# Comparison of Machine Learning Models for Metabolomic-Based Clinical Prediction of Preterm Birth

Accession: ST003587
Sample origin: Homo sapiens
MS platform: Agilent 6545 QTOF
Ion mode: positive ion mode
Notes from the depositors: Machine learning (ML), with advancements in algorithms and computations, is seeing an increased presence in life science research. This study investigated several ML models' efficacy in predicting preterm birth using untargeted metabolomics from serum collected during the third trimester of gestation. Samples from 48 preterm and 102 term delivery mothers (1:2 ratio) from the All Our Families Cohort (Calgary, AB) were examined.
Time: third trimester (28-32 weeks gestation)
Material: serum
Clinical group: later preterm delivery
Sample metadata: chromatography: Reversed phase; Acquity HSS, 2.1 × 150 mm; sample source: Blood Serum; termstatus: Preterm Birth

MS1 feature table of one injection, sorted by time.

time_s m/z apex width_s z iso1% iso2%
261 766.301 9.3e2 4 2 77 -
261 771.278 6.5e2 4 2 76 -
261 514.854 6.4e2 3 - - -
261 876.483 1.9e3 6 1 48 -
261 380.649 8.6e2 4 - - -
261 774.285 5.5e2 4 2 101 -
261 890.501 5.4e2 36 - - -
262 400.220 1.3e3 18 - - -
262 746.419 1.3e3 10 - - -
262 779.431 9.6e2 16 1 43 -
262 583.310 9.5e2 5 - - -
262 506.861 9.1e2 4 - - -
262 834.471 8.1e2 13 1 46 -
262 402.199 5.8e2 18 - - -
262 330.226 5.5e2 8 - - -
262 377.407 5.1e2 3 - - -
262 519.843 5.1e2 2 3 69 -
262 781.444 2.5e3 14 1 38 -
262 247.142 2.4e3 3 - - -
262 139.076 2.1e3 6 - - -
262 114.092 8.9e2 4 - - -
262 880.502 7.5e2 12 - - -
262 514.520 6.4e2 4 - - -
262 863.500 5.1e2 14 - - -
262 823.456 4.8e2 17 - - -
262 196.095 2.8e3 4 1 10 -
263 243.120 8.6e2 15 - - -
263 825.469 5.5e2 19 - - -
263 624.335 5.1e2 10 - - -
263 991.570 5.1e2 15 - - -
263 248.126 3.7e3 3 1 11 -
263 303.166 1.4e3 13 - - -
263 816.460 1.2e3 13 1 47 -
263 419.756 1.2e3 12 2 51 -
263 227.089 1.2e3 4 - - -
263 557.294 1.0e3 9 - - -
263 620.340 9.0e2 15 - - -
263 166.122 8.3e2 3 - - -
263 987.559 6.9e2 26 - - -
263 246.023 6.7e2 3 - - -
263 427.754 6.6e2 11 - - -
263 303.141 2.8e3 6 1 11 -
263 451.214 1.4e3 3 - - -
263 721.388 8.6e2 7 - - -
264 478.309 1.0e3 9 - - -
264 506.277 9.1e2 12 2 65 -
264 430.747 5.1e2 13 2 67 -
264 239.089 2.1e3 5 - - -
264 235.070 9.7e2 3 - - -
264 240.121 5.0e2 4 - - -
264 173.108 6.1e2 4 - - -
264 441.246 4.9e2 4 - - -
265 377.175 8.4e2 4 - - -
265 486.783 5.6e2 13 - - -
265 739.330 3.6e3 3 2 70 -
265 253.105 2.4e3 8 - - -
265 475.290 1.2e3 13 1 27 -
265 225.073 1.0e3 7 - - -
265 169.120 1.0e3 3 - - -
265 750.319 8.3e2 3 2 89 -
265 109.101 8.0e2 6 - - -
265 493.223 5.6e2 3 - - -
265 123.081 5.1e2 6 - - -
266 223.094 2.4e3 6 1 14 -
266 609.789 1.2e3 3 2 57 -
266 69.070 1.1e3 3 - - -
266 231.090 9.0e2 3 - - -
266 380.253 7.5e2 4 - - -
266 183.101 7.2e2 5 - - -
266 497.774 6.6e2 12 - - -
266 300.180 6.0e2 3 - - -
266 505.872 1.0e3 4 3 101 -
266 649.368 4.9e2 15 - - -
266 760.335 4.8e2 3 - - -
266 666.381 6.8e2 19 - - -
266 204.079 6.2e2 4 - - -
267 663.382 1.0e3 8 - - -
267 747.419 7.1e2 12 - - -
267 516.759 5.0e2 5 2 60 -
267 253.154 8.8e2 3 - - -
267 181.084 7.6e2 5 - - -
267 279.120 5.9e2 3 - - -
267 242.150 9.2e2 3 - - -
267 347.160 8.5e2 5 - - -
268 191.068 1.4e3 4 - - -
268 313.152 4.9e2 3 - - -
268 528.289 4.9e2 16 - - -
268 193.084 2.5e3 5 - - -
268 476.305 2.2e3 3 - - -
268 892.512 1.5e3 16 - - -
268 486.281 1.1e3 10 - - -
268 222.110 9.2e2 5 - - -
268 204.100 8.5e2 4 - - -
268 291.168 8.1e2 3 - - -
268 219.063 5.3e2 5 - - -
268 257.099 1.9e3 4 - - -
268 258.131 1.8e3 7 - - -
268 207.099 1.3e3 7 - - -
268 285.130 8.1e2 4 - - -
268 808.830 7.4e2 4 2 76 -
268 331.171 6.5e2 6 - - -
269 208.095 1.2e3 3 - - -
269 412.219 6.4e2 4 - - -
269 254.175 5.8e2 4 - - -
269 494.275 5.7e2 12 - - -
269 212.118 1.5e3 3 - - -
269 126.091 1.2e3 3 - - -
269 148.073 5.0e2 6 - - -
269 407.224 2.0e3 4 1 18 -
269 286.200 9.5e2 3 - - -
269 567.317 9.1e2 3 - - -
269 475.792 7.6e2 12 - - -
269 240.181 5.9e2 3 - - -
270 174.128 2.9e3 6 1 14 -
270 241.104 2.9e3 5 1 13 -
270 344.194 1.8e3 5 1 24 -
270 341.216 1.5e3 3 1 26 -
270 185.128 1.1e3 4 - - -
270 179.068 5.6e2 6 - - -
270 553.810 5.0e2 9 - - -
270 848.487 1.8e3 22 - - -
270 483.286 8.3e2 9 - - -
270 190.085 7.6e2 3 - - -
270 379.172 5.3e2 2 - - -
270 175.075 1.1e3 4 - - -
271 258.243 8.8e2 3 - - -
271 260.155 6.1e2 11 - - -
271 858.487 5.7e2 11 - - -
271 505.271 5.6e2 14 2 68 -
271 511.288 1.1e3 20 - - -
271 283.114 8.3e2 5 - - -
271 731.408 7.6e2 13 - - -
271 927.528 7.3e2 13 1 60 -
271 849.489 7.0e2 29 - - -
271 186.112 6.2e2 4 - - -
271 583.824 5.2e2 12 2 70 -
272 552.806 1.4e3 11 2 84 -
272 560.805 7.8e2 10 2 57 -
272 774.449 6.2e2 13 - - -
272 172.097 5.3e2 3 - - -
272 567.328 1.5e3 10 - - -
272 561.811 1.2e3 11 2 66 -
272 541.815 9.1e2 10 2 76 -
272 694.379 6.0e2 9 - - -
272 192.099 3.1e3 3 - - -
272 985.570 2.3e3 14 1 54 -
272 959.555 1.2e3 20 - - -
272 777.448 5.6e2 21 - - -
272 559.814 4.8e2 19 - - -
273 608.340 2.2e3 19 1 32 -
273 495.240 7.7e2 3 - - -
273 530.824 1.1e3 11 2 70 -
273 166.086 1.0e3 4 - - -
273 857.486 8.1e2 9 - - -
273 616.342 6.5e2 22 - - -
273 549.808 6.4e2 8 - - -
273 301.152 5.2e2 3 - - -
273 617.345 1.3e3 12 2 67 -
273 170.118 1.1e3 6 - - -
273 669.366 5.1e2 14 - - -
273 131.002 4.8e2 23 - - -
274 229.106 1.6e3 5 - - -
274 226.144 7.9e2 4 - - -
274 269.099 1.7e3 3 - - -
274 294.691 1.4e3 4 2 36 -
274 210.110 1.3e3 3 - - -
274 249.109 9.9e2 4 - - -
274 313.664 9.2e2 4 - - -
274 253.141 6.2e2 7 - - -
274 364.221 5.2e2 2 - - -
274 597.851 5.0e2 13 - - -
274 586.358 1.3e3 11 2 53 -
274 181.084 8.6e2 4 - - -
274 960.556 6.2e2 22 - - -
275 224.128 2.0e3 3 - - -
275 421.203 6.4e2 3 - - -
275 213.073 5.1e2 6 - - -
275 152.070 5.4e2 4 - - -
275 605.341 5.0e2 16 2 63 -
275 358.209 3.0e3 4 1 18 -
275 196.097 1.1e3 4 - - -
275 217.143 8.7e2 4 - - -
275 283.164 5.4e2 3 - - -
276 513.267 5.5e2 3 - - -
276 212.072 1.4e3 3 - - -
276 520.331 1.2e3 3 1 26 -
276 608.842 1.0e3 11 - - -
276 123.081 9.5e2 4 - - -
276 111.080 5.0e2 14 - - -
276 199.131 2.0e3 3 - - -
276 481.276 1.2e3 4 - - -
277 347.167 2.0e3 6 - - -
277 313.152 5.3e2 4 - - -
277 402.235 2.8e3 4 1 22 -
277 138.063 6.5e2 4 - - -
277 239.089 2.1e3 4 - - -
277 673.381 9.6e2 14 - - -
277 150.089 8.8e2 4 - - -
277 931.546 6.8e2 14 - - -
277 97.065 5.4e2 8 - - -
